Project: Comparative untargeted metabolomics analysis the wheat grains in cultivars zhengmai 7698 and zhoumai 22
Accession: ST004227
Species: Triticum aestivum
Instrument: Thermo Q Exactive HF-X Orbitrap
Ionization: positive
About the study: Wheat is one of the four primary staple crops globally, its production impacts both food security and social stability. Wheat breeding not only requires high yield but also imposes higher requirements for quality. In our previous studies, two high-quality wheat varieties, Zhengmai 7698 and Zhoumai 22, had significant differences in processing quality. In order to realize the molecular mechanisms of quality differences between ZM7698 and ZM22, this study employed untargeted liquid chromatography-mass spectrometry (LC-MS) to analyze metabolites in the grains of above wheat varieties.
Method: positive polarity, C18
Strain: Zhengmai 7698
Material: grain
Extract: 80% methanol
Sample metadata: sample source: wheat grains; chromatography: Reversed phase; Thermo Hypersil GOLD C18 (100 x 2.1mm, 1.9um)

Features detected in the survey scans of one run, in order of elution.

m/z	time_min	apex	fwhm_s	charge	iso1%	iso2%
633.4830	11.63	4.2e6	15	-	-	-
644.5221	11.63	3.7e6	9	-	-	-
116.9811	11.64	1.6e7	6	-	-	-
397.7541	11.64	1.0e7	16	-	-	-
246.9374	11.64	8.2e6	6	-	-	-
425.7853	11.64	7.3e6	14	-	-	-
149.0475	11.64	6.1e6	6	-	-	-
148.9917	11.64	6.0e6	5	-	-	-
400.7578	11.64	5.7e6	13	-	-	-
355.2521	11.64	5.0e6	19	-	-	-
181.0345	11.64	4.7e6	6	-	-	-
359.2469	11.64	4.2e6	21	-	-	-
658.6773	11.64	3.8e6	13	-	-	-
257.0100	11.64	3.7e6	17	-	-	-
219.0543	11.64	3.4e6	21	-	-	-
528.7199	11.64	1.3e7	16	2	52	-
329.2420	11.64	1.1e7	10	2	42	-
149.0280	11.64	7.2e6	5	-	-	-
636.8179	11.64	6.6e6	15	-	-	-
425.3414	11.64	5.1e6	6	-	-	-
346.2718	11.64	5.0e6	16	-	-	-
538.8859	11.64	4.3e6	15	-	-	-
447.3235	11.64	4.1e6	5	-	-	-
779.4736	11.65	1.4e7	20	-	-	-
248.9770	11.65	6.4e6	20	-	-	-
608.5014	11.66	2.3e7	10	1	50	-
149.0047	11.66	2.3e7	5	-	-	-
319.1946	11.66	1.5e7	17	-	-	-
149.0027	11.66	1.5e7	3	-	-	-
167.0591	11.66	1.5e7	23	-	-	-
757.0436	11.66	9.3e6	9	-	-	-
536.5039	11.66	4.9e6	10	1	46	-
148.9870	11.66	3.9e6	2	-	-	-
875.4859	11.66	3.6e6	22	-	-	-
153.0435	11.67	1.6e7	24	-	-	-
554.5146	11.67	1.1e7	9	1	35	-
148.9969	11.67	1.1e7	13	-	-	-
420.2387	11.67	8.9e6	12	2	29	-
148.9783	11.67	7.8e6	13	-	-	-
116.9758	11.67	7.6e6	16	-	-	-
232.9644	11.67	6.9e6	16	-	-	-
716.5673	11.67	5.4e6	11	1	58	-
249.1011	11.67	4.7e6	16	-	-	-
265.9579	11.67	4.2e6	19	-	-	-
594.2002	11.67	4.1e6	16	-	-	-
437.3301	11.67	3.8e6	9	-	-	-
405.3042	11.67	3.6e6	8	-	-	-
218.9855	11.67	3.6e6	15	-	-	-
657.4854	11.68	2.1e7	13	1	43	17
754.5228	11.68	7.7e6	10	-	-	-
432.7181	11.68	5.2e6	15	-	-	-
412.9208	11.68	3.9e6	16	-	-	-
272.9595	11.68	3.5e6	17	-	-	-
131.0018	11.69	7.8e6	22	-	-	-
327.2269	11.69	7.3e6	10	-	-	-
380.8950	11.69	6.5e6	16	-	-	-
217.0750	11.69	5.8e6	15	-	-	-
106.9999	11.69	5.5e6	18	-	-	-
624.4751	11.69	4.9e6	9	-	-	-
450.8859	11.69	4.0e6	10	-	-	-
203.0594	11.69	3.9e6	19	-	-	-
268.9482	11.69	3.6e6	15	-	-	-
235.0855	11.69	3.5e6	18	-	-	-
163.0643	11.69	3.3e6	22	-	-	-
247.9473	11.70	2.5e7	17	-	-	-
394.9125	11.70	1.5e7	16	-	-	-
800.5196	11.70	1.4e7	10	1	38	-
168.0307	11.70	1.3e7	21	-	-	-
248.9397	11.70	6.9e6	19	-	-	-
474.1924	11.70	6.4e6	16	-	-	-
117.0083	11.70	6.1e6	5	-	-	-
204.9700	11.70	5.9e6	17	-	-	-
361.3078	11.70	5.3e6	6	-	-	-
385.9070	11.70	5.2e6	13	-	-	-
538.6699	11.70	5.0e6	16	-	-	-
139.9972	11.70	3.5e6	19	-	-	-
215.9214	11.70	3.5e6	15	-	-	-
510.8529	11.70	3.3e6	15	-	-	-
116.9808	11.71	2.2e7	3	-	-	-
485.3602	11.71	1.4e7	13	-	-	-
149.0259	11.71	1.2e7	14	-	-	-
116.9952	11.71	9.7e6	12	-	-	-
248.9484	11.71	7.8e6	15	-	-	-
149.0450	11.71	7.4e6	9	-	-	-
246.9289	11.71	5.7e6	15	-	-	-
246.9318	11.71	4.7e6	15	-	-	-
226.9994	11.71	4.1e6	17	-	-	-
190.9906	11.71	3.9e6	16	-	-	-
755.5259	11.71	3.8e6	8	-	-	-
392.9148	11.71	3.2e6	13	-	-	-
149.0176	11.72	1.8e7	12	-	-	-
441.8808	11.72	6.5e6	8	-	-	-
442.7397	11.72	4.0e6	10	-	-	-
149.0421	11.72	3.9e6	19	-	-	-
653.4533	11.73	2.6e7	12	1	41	-
250.9369	11.73	2.5e7	18	-	-	-
473.6909	11.73	1.3e7	16	-	-	-
451.3549	11.73	7.5e6	9	1	36	-
152.0085	11.73	7.4e6	10	-	-	-
484.7158	11.73	5.4e6	13	-	-	-
395.3674	11.73	4.7e6	9	-	-	-
429.3727	11.73	4.0e6	9	-	-	-
218.9108	11.73	4.0e6	15	-	-	-
448.8344	11.73	3.6e6	16	-	-	-
547.3307	11.73	3.5e6	10	-	-	-
539.1715	11.73	3.2e6	13	-	-	-
344.8757	11.74	2.1e7	14	-	-	-
419.7369	11.74	2.0e7	12	-	-	-
604.7913	11.74	8.9e6	15	-	-	-
148.9934	11.74	6.9e6	8	-	-	-
593.6988	11.74	6.5e6	15	-	-	-
264.9902	11.74	6.0e6	20	-	-	-
665.4757	11.74	6.0e6	7	1	31	-
116.9624	11.74	5.7e6	15	-	-	-
116.9737	11.74	5.2e6	9	-	-	-
492.8439	11.74	4.1e6	14	-	-	-
603.6487	11.74	3.7e6	14	2	72	-
522.1989	11.74	3.4e6	17	-	-	-
544.7005	11.74	3.3e6	9	-	-	-
116.9908	11.75	1.8e7	5	-	-	-
282.9630	11.75	1.5e7	20	-	-	-
408.7461	11.75	7.7e6	9	2	56	-
362.8859	11.75	7.2e6	15	-	-	-
353.2365	11.75	6.5e6	14	-	-	-
139.0254	11.75	5.1e6	17	-	-	-
327.7281	11.75	4.6e6	13	-	-	-
149.0317	11.76	6.6e6	10	-	-	-
116.9994	11.76	5.1e6	12	-	-	-
411.7695	11.76	5.1e6	18	2	52	-
104.0104	11.76	3.7e6	19	-	-	-
333.2369	11.77	8.6e6	8	2	49	-
280.9746	11.77	6.5e6	17	-	-	-
406.7479	11.77	4.0e6	13	2	53	-
116.9687	11.77	3.4e6	10	-	-	-
116.9809	11.78	2.2e7	6	-	-	-
432.2163	11.78	1.8e7	18	-	-	-
480.2230	11.78	9.1e6	14	-	-	-
248.9007	11.78	7.0e6	14	-	-	-
563.1725	11.78	6.6e6	13	2	50	-
490.8060	11.78	5.4e6	13	-	-	-
544.1989	11.78	4.5e6	10	-	-	-
586.1751	11.78	4.3e6	16	2	48	-
471.7274	11.78	4.2e6	8	-	-	-
369.2678	11.78	3.8e6	8	-	-	-
149.0191	11.79	2.5e7	13	-	-	-
116.9910	11.79	1.8e7	6	-	-	-
464.7479	11.79	1.2e7	14	2	59	-
116.9962	11.79	9.2e6	10	-	-	-
392.8740	11.79	7.7e6	16	-	-	-
378.8953	11.79	4.8e6	14	-	-	-
844.5323	11.79	3.7e6	20	-	-	-
148.9983	11.80	1.2e7	7	-	-	-
116.9769	11.80	8.7e6	6	-	-	-
785.4639	11.80	7.5e6	10	1	49	-
435.2120	11.80	7.1e6	9	2	60	-
117.0097	11.80	5.1e6	13	-	-	-
464.2036	11.80	5.0e6	8	-	-	-
529.7258	11.80	4.8e6	17	-	-	-
477.1882	11.80	3.5e6	9	-	-	-
521.1963	11.81	1.9e7	15	2	52	-
411.3622	11.81	1.4e7	10	1	38	-
527.3410	11.81	4.9e6	8	-	-	-
456.2172	11.81	4.1e6	15	-	-	-
529.1828	11.81	3.9e6	8	-	-	-
522.8321	11.81	3.6e6	11	-	-	-
559.3670	11.81	3.5e6	7	-	-	-
116.9811	11.82	1.4e7	3	-	-	-
449.3182	11.82	9.7e6	8	1	32	-
439.7007	11.82	3.9e6	12	-	-	-
149.0268	11.85	8.3e6	9	-	-	-
148.9927	11.86	4.6e6	6	-	-	-
214.9899	11.87	1.9e7	5	-	-	-
268.9412	11.87	1.7e7	5	-	-	-
247.0163	11.87	1.2e7	5	-	-	-
284.9137	11.87	1.1e7	5	-	-	-
138.9834	11.87	1.0e7	6	-	-	-
116.9811	11.87	1.0e7	3	-	-	-
149.0225	11.87	9.8e6	13	-	-	-
344.9477	11.87	9.0e6	5	-	-	-
236.9152	11.87	7.7e6	7	-	-	-
166.0025	11.87	6.9e6	5	-	-	-
270.9384	11.87	5.8e6	6	-	-	-
312.9218	11.87	4.5e6	5	-	-	-
233.0007	11.87	4.3e6	5	-	-	-
366.8736	11.87	3.9e6	6	-	-	-
140.9802	11.87	3.4e6	5	-	-	-
252.8876	11.87	3.3e6	6	-	-	-
154.9556	11.88	8.4e6	5	-	-	-
171.0097	11.88	6.0e6	5	-	-	-
295.9602	11.88	5.8e6	5	-	-	-
286.9106	11.88	3.9e6	6	-	-	-
398.8991	11.88	3.5e6	8	-	-	-
117.0002	11.90	3.4e6	5	-	-	-
